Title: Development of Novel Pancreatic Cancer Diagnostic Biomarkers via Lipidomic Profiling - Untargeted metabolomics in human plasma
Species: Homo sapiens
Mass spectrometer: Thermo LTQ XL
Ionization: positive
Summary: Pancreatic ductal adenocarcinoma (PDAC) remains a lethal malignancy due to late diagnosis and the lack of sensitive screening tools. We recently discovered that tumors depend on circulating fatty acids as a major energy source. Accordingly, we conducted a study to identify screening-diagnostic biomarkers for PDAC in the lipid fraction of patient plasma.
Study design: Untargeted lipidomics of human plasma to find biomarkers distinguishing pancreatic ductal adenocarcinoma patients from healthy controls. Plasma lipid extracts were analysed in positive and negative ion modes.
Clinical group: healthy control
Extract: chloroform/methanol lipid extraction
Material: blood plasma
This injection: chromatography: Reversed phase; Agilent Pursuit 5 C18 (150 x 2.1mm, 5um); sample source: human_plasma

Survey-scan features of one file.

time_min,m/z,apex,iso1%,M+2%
4.26,353.265,1.1e6,-,-
4.28,282.278,7.8e6,19,-
4.30,228.231,2.2e7,16,-
4.30,279.158,4.5e6,-,-
4.30,270.278,3.9e6,-,-
4.30,269.225,2.3e6,-,-
4.31,524.369,2.6e6,-,-
4.31,346.273,2.5e6,-,-
4.38,284.293,1.6e6,-,-
4.38,281.171,7.4e5,-,-
4.38,283.273,6.3e6,-,-
4.38,205.085,7.9e5,-,-
4.41,546.350,4.2e6,25,-
4.43,524.368,1.3e7,29,-
4.43,199.168,5.8e5,-,-
4.49,298.309,1.5e7,20,-
4.49,135.101,7.0e5,-,-
4.52,242.247,5.7e6,-,-
4.55,270.278,2.0e7,19,-
4.55,292.260,1.5e6,-,-
4.57,324.325,1.1e6,-,-
4.60,281.171,6.1e5,-,-
4.63,306.275,4.6e6,-,-
4.64,413.264,8.9e6,26,-
4.64,284.293,5.6e6,-,-
4.66,424.340,1.3e6,-,-
4.67,149.023,2.6e6,-,-
4.67,391.282,2.8e7,26,-
4.70,473.315,2.3e6,-,-
4.71,310.309,1.8e6,-,-
4.71,371.314,3.6e6,-,-
4.72,381.296,2.5e6,-,-
4.73,393.296,1.4e6,-,-
4.75,312.325,4.0e6,-,-
4.77,256.262,6.2e7,18,-
4.77,298.309,3.4e6,-,-
4.79,284.293,9.4e5,-,-
4.79,325.309,6.5e5,-,-
4.79,301.140,1.2e6,-,-
4.80,281.171,7.5e5,-,-
4.82,244.262,1.2e6,-,-
4.82,230.247,7.5e5,-,-
4.83,311.304,5.3e6,19,-
4.86,135.101,5.9e5,-,-
4.87,219.173,6.6e5,-,-
4.88,280.161,4.0e5,-,-
4.91,325.309,5.6e5,-,-
4.92,271.281,4.6e5,-,-
4.95,326.340,8.8e6,23,-
4.99,282.278,1.1e6,-,-
5.01,270.278,4.4e6,19,-
5.03,298.309,1.5e7,20,-
5.04,320.291,1.7e6,-,-
5.05,352.356,1.1e6,-,-
5.05,340.356,6.0e5,-,-
5.06,312.325,1.2e6,-,-
5.15,457.340,3.3e6,24,-
5.15,360.322,2.3e6,-,-
5.16,435.358,2.1e7,27,3
5.16,338.340,1.0e7,24,-
5.16,323.233,2.0e6,-,-
5.16,211.108,7.6e5,-,-
5.17,98.984,1.4e6,-,-
5.24,340.356,3.8e6,24,-
5.24,407.384,1.8e6,-,-
5.25,362.338,7.9e5,-,-
5.27,284.293,4.4e7,20,2
5.27,366.321,1.0e6,-,-
5.33,298.309,1.0e6,-,-
5.35,354.371,3.8e5,-,-
5.37,157.083,3.8e5,-,-
5.38,301.140,1.4e6,-,-
5.38,149.022,7.1e5,-,-
5.39,340.319,6.9e5,-,-
5.39,391.283,5.9e5,-,-
5.39,280.161,4.6e5,-,-
5.39,230.247,3.9e5,-,-
5.43,135.101,5.6e5,-,-
5.43,260.192,4.4e5,-,-
5.44,205.085,5.5e5,-,-
5.49,281.171,7.8e5,-,-
5.50,425.360,4.5e5,-,-
5.50,400.340,4.5e5,-,-
5.53,308.293,1.5e6,-,-
5.53,209.051,4.7e5,-,-
5.54,298.309,8.8e5,-,-
5.59,429.371,1.4e6,-,-
5.59,586.436,6.6e5,-,-
5.62,242.283,6.5e6,17,-
5.63,396.418,5.2e5,-,-
5.67,531.405,5.1e5,-,-
5.67,258.278,3.0e7,18,1
5.67,260.265,4.3e5,-,-
5.74,675.541,1.2e6,41,-
5.84,312.325,5.1e5,-,-
5.84,701.556,1.3e6,38,-
5.85,442.352,2.4e6,24,-
5.94,209.051,4.5e5,-,-
5.94,426.356,4.5e5,-,-
5.94,205.085,4.2e5,-,-
5.94,260.284,3.8e5,-,-
5.94,391.283,3.6e5,-,-
5.94,280.161,3.4e5,-,-
5.94,157.083,3.4e5,-,-
5.94,260.237,3.2e5,-,-
5.95,104.114,3.2e5,-,-
5.97,195.035,3.1e5,-,-
5.98,494.564,7.1e5,-,-
6.01,689.557,5.7e5,-,-
6.04,185.092,2.6e5,-,-
6.06,368.350,2.8e5,-,-
6.12,780.551,6.6e5,53,-
6.21,260.192,2.3e5,-,-
6.21,205.085,2.0e5,-,-
6.21,143.045,1.9e5,-,-
6.22,149.022,2.7e5,-,-
6.27,680.477,2.4e5,-,-
6.27,663.450,1.6e6,45,10
6.30,703.571,4.0e6,43,10
6.35,806.565,5.3e5,53,-
6.42,380.355,6.4e5,-,-
6.42,431.386,2.1e5,-,-
6.42,281.171,1.9e5,-,-
6.42,301.139,1.8e5,-,-
6.42,199.168,1.5e5,-,-
6.43,259.269,4.9e5,-,-
6.45,379.352,3.1e6,-,-
6.49,782.567,7.0e5,45,-
6.52,195.035,1.2e5,-,-
6.58,758.566,1.4e6,45,12
6.73,258.278,2.6e6,17,-
6.73,185.092,3.1e5,-,-
6.74,143.045,2.3e5,-,-
6.74,195.035,2.0e5,-,-
6.75,272.293,2.6e5,-,-
6.75,209.050,2.6e5,-,-
6.75,157.083,2.0e5,-,-
6.81,83.046,2.5e5,-,-
6.84,281.171,4.1e5,-,-
6.85,149.022,2.8e5,-,-
6.85,205.085,2.2e5,-,-
6.88,784.581,1.1e6,46,-
6.89,452.480,7.1e5,-,-
6.89,792.587,4.2e5,-,-
6.90,61.064,4.3e6,-,-
6.92,369.349,1.3e7,31,-
6.93,742.570,1.5e6,49,-
6.95,768.587,1.3e6,50,-
6.95,772.581,7.2e5,-,-
6.99,149.022,3.8e5,-,-
6.99,301.139,1.0e6,-,-
6.99,391.282,3.0e5,-,-
7.00,279.158,1.4e6,-,-
7.00,281.171,6.0e5,-,-
7.01,185.092,3.4e5,-,-
7.04,731.604,3.0e5,-,-
7.12,760.583,1.2e6,-,-
7.15,761.586,4.5e5,25,-
7.24,199.168,1.5e5,-,-
7.25,810.597,3.3e5,-,-
7.29,149.022,1.8e5,-,-
7.29,205.085,1.4e5,-,-
7.31,143.045,3.5e5,-,-
7.31,115.014,1.9e5,-,-
7.39,786.598,7.7e5,48,-
7.52,83.046,4.3e5,-,-
7.52,135.101,3.7e5,-,-
7.52,195.035,3.3e5,-,-
7.54,272.294,6.7e5,-,-
7.57,280.161,2.9e5,-,-
7.66,421.400,2.9e5,-,-
7.72,83.046,3.8e5,-,-
7.74,480.512,3.6e6,34,-
7.77,259.281,5.2e5,-,-
7.77,157.083,4.2e5,-,-
7.77,280.161,3.5e5,-,-
7.81,149.022,5.0e5,-,-
7.82,195.035,2.8e5,-,-
7.86,259.189,2.2e6,15,-
7.86,279.158,2.0e6,-,-
7.86,205.085,4.4e5,-,-
7.86,391.282,4.0e5,-,-
7.91,115.014,3.2e5,-,-
7.95,759.635,3.7e5,-,-
8.17,811.665,4.2e5,-,-
8.21,270.314,4.8e6,19,-
8.28,83.046,5.3e5,-,-
8.38,286.309,3.0e7,20,2
8.38,205.085,3.4e5,-,-
8.39,149.023,4.2e5,-,-
8.55,302.143,3.1e5,-,-
8.63,647.456,5.5e5,-,-
8.73,508.543,4.8e6,38,-
8.78,149.022,4.0e5,-,-
8.80,258.278,3.1e6,-,-
8.85,301.140,2.4e6,-,-
8.86,122.125,3.3e5,-,-
8.87,281.171,1.4e6,-,-
8.87,259.281,5.6e5,-,-
8.93,302.143,3.9e5,-,-
8.94,115.014,3.7e5,-,-
9.04,463.446,9.0e6,26,3
9.07,787.665,2.5e5,-,-
9.09,813.682,5.0e5,-,-
9.17,135.101,2.7e5,-,-
9.22,205.085,2.8e5,-,-
9.24,230.246,3.0e5,-,-
9.31,391.282,3.0e5,-,-
9.43,205.085,3.3e5,-,-
9.55,205.085,3.4e5,-,-
9.60,309.202,3.3e5,-,-
9.68,391.282,3.3e5,-,-
9.76,309.202,3.2e5,-,-
9.81,205.085,3.4e5,-,-
10.00,258.278,4.8e6,17,-
10.08,536.574,2.4e6,38,-
10.14,157.082,7.3e5,-,-
10.18,149.022,5.3e5,-,-
10.22,205.085,3.7e5,-,-
10.32,309.202,3.6e5,-,-
10.53,122.125,3.9e5,-,-
10.82,205.085,4.2e5,-,-
10.83,279.158,2.0e6,15,-
10.83,122.125,5.2e5,-,-
10.83,135.101,3.8e5,-,-
10.97,309.202,3.5e5,-,-
10.98,413.264,3.4e5,-,-
11.09,413.265,3.2e5,-,-
11.10,226.950,3.9e5,-,-
11.22,391.282,4.0e5,-,-
11.27,309.202,3.2e5,-,-
11.43,369.350,6.0e5,-,-
11.94,413.264,3.2e5,-,-
12.07,522.559,4.5e5,-,-
12.09,226.950,3.8e5,-,-
12.10,391.282,3.5e5,-,-
12.14,413.264,3.5e5,-,-
12.22,413.264,3.4e5,-,-
12.28,391.282,3.6e5,-,-
12.53,205.085,2.8e5,-,-
12.68,135.101,2.8e5,-,-
12.71,367.334,1.1e6,29,-
12.76,369.350,6.1e5,-,-
12.76,157.067,3.6e5,-,-
12.82,205.085,2.8e5,-,-
13.01,171.098,2.5e5,-,-
13.04,157.061,3.4e5,-,-
13.04,135.101,2.8e5,-,-
13.13,282.174,2.7e5,-,-
13.17,391.282,3.1e5,-,-
13.20,205.085,3.1e5,-,-
13.29,413.264,3.5e5,-,-
13.36,533.524,3.0e6,33,-
13.46,122.125,3.7e5,-,-
13.48,369.350,3.3e5,-,-
13.58,157.067,3.9e5,-,-
13.59,282.174,3.2e5,-,-
13.67,90.976,3.6e5,-,-
13.83,205.085,3.8e5,-,-
13.83,90.976,3.9e5,-,-
13.94,143.045,1.0e6,-,-
13.94,157.082,8.3e5,-,-
13.98,157.067,4.2e5,-,-
13.99,301.140,4.5e6,16,-
13.99,309.202,4.9e5,-,-
13.99,100.998,4.0e5,-,-
13.99,115.014,5.8e5,-,-
14.06,205.085,3.4e5,-,-
14.09,90.976,3.7e5,-,-
14.18,438.502,7.9e5,-,-
14.18,157.061,3.8e5,-,-
14.24,157.067,3.8e5,-,-
14.24,281.171,2.5e6,-,-
14.24,185.092,1.4e6,-,-
14.24,90.976,4.8e5,-,-
14.24,391.282,4.2e5,-,-
14.39,122.125,3.2e5,-,-
14.49,226.950,7.7e5,-,-
14.49,158.963,5.2e5,-,-
14.49,90.976,4.0e5,-,-
14.49,157.067,4.4e5,-,-
14.64,157.082,7.8e5,-,-
14.64,122.125,3.6e5,-,-
14.68,90.976,3.9e5,-,-
14.83,413.264,4.8e5,-,-
14.83,157.067,4.1e5,-,-
14.84,157.081,9.2e5,-,-
14.89,209.051,8.0e5,-,-
15.00,157.061,3.5e5,-,-
15.11,391.282,4.3e5,-,-
15.51,157.061,2.8e5,-,-
15.58,157.067,2.8e5,-,-
15.66,369.350,1.0e6,-,-
15.97,157.067,3.1e5,-,-
16.01,671.571,3.7e5,-,-
16.02,157.081,8.2e5,-,-
16.02,561.555,5.4e5,-,-
16.02,122.125,4.7e5,-,-
16.02,135.101,3.7e5,-,-
16.07,100.998,3.1e5,-,-
16.33,205.085,4.1e5,-,-
16.45,157.067,3.5e5,-,-
16.47,413.264,4.3e5,-,-
16.47,90.976,3.1e5,-,-
16.53,158.963,4.4e5,-,-
16.53,309.202,4.3e5,-,-
16.58,157.061,4.3e5,-,-
16.76,157.067,4.1e5,-,-
16.84,100.998,4.1e5,-,-
16.96,157.066,4.0e5,-,-
17.08,157.067,4.0e5,-,-
17.30,466.532,2.2e6,32,-
17.31,195.035,5.2e5,-,-
17.49,135.101,4.5e5,-,-
17.52,362.925,5.8e5,-,-
17.53,226.950,4.1e6,-,-
17.53,158.963,3.4e6,-,-
17.53,294.938,9.2e5,-,-
17.54,90.976,2.7e6,-,-
17.58,83.046,3.7e6,-,-
17.58,157.082,1.2e6,-,-
17.62,220.933,8.1e5,-,-
17.63,152.946,8.4e5,-,-
17.71,189.096,1.6e7,10,14
17.71,205.074,1.5e7,7,-
17.71,274.974,1.2e6,-,-
17.71,147.049,7.9e5,-,-
17.72,145.016,1.4e7,-,-
17.72,129.039,4.1e6,-,-
17.72,161.065,3.7e6,-,-
17.72,191.022,2.9e6,-,-
17.72,177.043,1.7e6,-,-
17.72,258.996,1.2e6,-,-
17.83,152.946,4.5e5,-,-
17.92,185.116,3.2e5,-,-
17.99,195.035,3.5e5,-,-
18.08,62.068,3.7e5,-,-
18.09,121.122,3.2e7,-,-
18.09,199.168,3.7e5,-,-
18.25,185.116,3.6e5,-,-
18.25,199.168,3.5e5,-,-
18.39,195.035,3.7e5,-,-
18.40,62.067,4.0e5,-,-
18.45,316.308,7.4e5,-,-
18.56,195.035,3.8e5,-,-
18.59,62.068,4.1e5,-,-
18.69,199.168,3.6e5,-,-
18.83,199.168,3.6e5,-,-
18.92,185.116,3.6e5,-,-
19.19,121.121,3.1e7,-,-
19.29,121.122,2.9e7,-,-
19.29,62.068,3.9e5,-,-
19.29,199.168,3.5e5,-,-
19.37,62.068,4.1e5,-,-
19.37,185.116,3.5e5,-,-
19.42,199.168,3.6e5,-,-
19.46,121.122,3.1e7,-,-
19.53,149.022,4.7e5,-,-
19.71,199.168,4.0e5,-,-
19.75,185.117,3.7e5,-,-
19.79,149.023,4.4e5,-,-
19.86,199.168,3.8e5,-,-
